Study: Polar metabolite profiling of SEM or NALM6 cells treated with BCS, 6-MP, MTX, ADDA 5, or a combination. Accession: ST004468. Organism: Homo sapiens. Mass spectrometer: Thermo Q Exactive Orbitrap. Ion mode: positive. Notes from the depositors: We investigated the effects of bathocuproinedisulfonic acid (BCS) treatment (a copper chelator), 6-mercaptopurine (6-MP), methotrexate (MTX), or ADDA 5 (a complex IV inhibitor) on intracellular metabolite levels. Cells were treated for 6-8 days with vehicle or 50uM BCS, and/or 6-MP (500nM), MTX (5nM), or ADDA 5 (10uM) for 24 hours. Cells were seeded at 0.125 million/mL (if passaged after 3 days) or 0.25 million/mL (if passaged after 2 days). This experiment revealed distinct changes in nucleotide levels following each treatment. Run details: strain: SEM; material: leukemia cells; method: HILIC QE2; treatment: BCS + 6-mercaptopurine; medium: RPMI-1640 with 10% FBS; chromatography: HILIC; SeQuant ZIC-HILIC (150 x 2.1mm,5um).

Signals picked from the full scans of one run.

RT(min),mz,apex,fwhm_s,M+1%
14.00,304.066,1.2e6,12,12
14.00,367.134,9.2e5,12,14
14.00,665.128,8.8e5,9,26
14.00,360.032,8.4e5,12,18
14.00,366.040,6.0e5,14,11
14.00,276.071,4.8e5,14,10
14.00,194.045,4.6e5,12,10
14.00,286.056,3.5e5,12,11
14.00,212.056,3.5e5,12,11
14.00,258.061,2.9e5,12,11
14.00,441.135,1.5e5,12,-
14.00,714.726,1.5e5,12,-
14.02,388.022,1.7e5,14,-
14.07,203.103,2.8e5,55,9
14.12,403.048,1.8e5,20,-
14.15,130.086,1.2e6,22,8
14.18,147.113,1.1e6,22,-
14.20,154.124,1.6e5,20,-
14.20,199.091,1.5e5,22,-
14.23,74.096,1.1e6,307,-
14.23,101.071,4.6e5,117,-
14.23,177.109,1.7e5,22,-
14.48,128.954,3.5e5,29,-
14.59,371.022,1.8e5,17,-
14.61,366.066,2.3e5,21,13
14.66,179.090,1.6e5,24,-
14.69,158.093,1.2e6,26,8
14.69,130.098,8.0e5,12,-
14.69,175.111,4.8e5,12,-
14.69,70.065,3.1e5,26,-
14.69,175.129,1.7e5,24,-
14.69,185.119,1.7e5,11,-
14.69,433.331,1.5e5,491,-
14.69,111.092,1.5e5,333,-
14.71,219.083,4.9e5,24,9
14.74,197.101,1.0e6,23,8
14.74,176.116,8.6e5,27,6
14.74,138.105,2.4e5,24,-
14.76,184.124,8.2e5,26,-
14.76,175.127,3.8e5,24,-
14.76,184.130,3.1e5,26,-
14.76,116.071,3.1e5,24,-
14.76,157.109,1.5e5,24,-
14.79,175.112,4.0e5,20,-
14.79,207.109,3.7e5,21,-
14.79,175.125,3.3e5,23,-
14.79,167.104,2.9e5,26,-
14.79,139.123,2.1e5,308,-
14.81,229.091,1.6e5,23,-
14.84,175.113,3.1e5,18,-
14.97,521.064,4.1e5,18,26
15.33,139.123,2.4e5,232,-
15.51,218.186,1.9e5,130,-
15.79,277.199,2.1e5,542,10
15.87,434.956,2.7e5,20,17
15.89,74.096,1.3e6,229,-
15.89,456.938,4.4e5,20,17
15.92,430.000,2.7e5,20,17
16.18,276.195,1.1e6,526,-
16.20,113.107,2.5e5,355,-
16.44,798.997,1.5e5,33,-
16.49,236.124,2.3e5,33,-
16.64,146.165,9.1e5,164,-
17.19,163.072,6.4e5,9,-
17.21,177.087,2.0e5,34,-
17.29,164.103,2.0e5,73,-
17.34,163.072,1.4e6,9,-
17.37,142.939,2.0e5,215,-
17.50,163.072,1.6e6,19,6
17.55,191.164,1.4e5,473,-
17.68,143.040,1.8e5,211,-
17.81,374.903,1.5e5,134,17
17.86,166.090,4.6e5,31,13
17.99,135.077,1.8e5,29,-
18.20,296.926,1.6e5,82,-
18.28,164.921,6.5e5,140,-
18.30,144.928,3.2e5,61,-
18.30,186.944,3.0e5,50,12
18.30,164.930,1.7e5,98,-
18.30,202.922,1.6e5,48,-
18.33,204.913,3.1e5,23,-
18.33,270.884,1.9e5,12,-
18.33,226.937,1.9e5,23,16
18.33,186.912,1.4e5,25,-
18.35,292.908,2.5e5,11,-
18.35,310.877,2.3e5,11,-
18.35,358.880,1.7e5,9,-
18.35,376.848,1.7e5,9,-
18.35,163.112,1.4e5,488,-
18.48,146.165,1.4e6,125,-
18.48,119.086,4.2e5,224,10
18.53,131.086,6.3e5,635,-
18.53,237.164,1.5e5,119,-
18.58,84.963,3.1e5,10,-
18.60,226.905,2.8e5,36,-
18.60,128.940,2.8e5,41,-
18.63,128.968,3.8e5,30,-
18.63,128.931,1.8e5,35,-
18.65,128.945,9.7e5,14,-
18.65,128.963,7.4e5,20,-
